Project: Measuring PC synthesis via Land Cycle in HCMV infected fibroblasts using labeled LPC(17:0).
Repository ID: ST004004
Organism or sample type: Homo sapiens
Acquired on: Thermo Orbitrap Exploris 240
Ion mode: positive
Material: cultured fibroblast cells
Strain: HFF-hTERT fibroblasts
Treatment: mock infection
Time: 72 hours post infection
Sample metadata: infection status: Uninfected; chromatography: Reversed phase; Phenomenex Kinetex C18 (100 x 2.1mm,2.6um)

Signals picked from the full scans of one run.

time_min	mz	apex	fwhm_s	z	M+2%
21.79	641.5460	1.7e5	4	-	-
21.79	674.5043	1.6e5	12	-	-
21.79	445.2696	1.5e5	3	-	-
21.79	454.3738	1.5e5	24	-	-
21.79	558.4212	1.4e5	13	1	-
21.79	209.2012	1.4e5	3	-	-
21.79	685.6165	1.4e5	58	-	-
21.79	410.3475	1.2e5	5	-	-
21.79	396.3320	1.2e5	111	-	-
21.79	557.4522	1.2e5	3	-	-
21.79	505.3273	1.2e5	4	-	-
21.79	878.8167	1.1e5	5	-	-
21.79	514.3949	1.1e5	8	-	-
21.79	704.5150	1.1e5	22	1	-
21.79	507.3654	1.0e5	427	-	-
21.79	470.3687	9.7e4	21	-	-
21.79	426.3425	8.5e4	15	-	-
21.79	503.4136	8.5e4	4	-	-
21.79	537.5352	7.9e4	21	-	-
21.79	490.3163	7.9e4	23	-	-
21.79	512.2642	7.6e4	7	-	-
21.79	532.4480	7.6e4	13	-	-
21.79	394.1780	7.5e4	9	-	-
21.79	493.2698	7.4e4	4	-	-
21.79	463.2802	7.3e4	4	-	-
21.79	962.9103	7.2e4	4	-	-
21.79	282.2791	6.6e4	4	-	-
21.79	382.3163	6.5e4	8	-	-
21.79	905.8348	6.4e4	43	-	-
21.79	766.5802	6.4e4	6	-	-
21.79	390.2276	6.1e4	13	-	-
21.79	256.1841	5.9e4	7	-	-
21.79	690.4993	5.9e4	20	-	-
21.79	593.4659	5.8e4	19	-	-
21.79	372.3472	5.8e4	19	-	-
21.79	752.3996	5.7e4	9	-	-
21.80	660.4891	1.9e5	13	-	-
21.80	602.4473	1.0e5	14	1	-
21.80	646.4733	9.5e4	20	-	-
21.80	935.8818	6.8e4	16	-	-
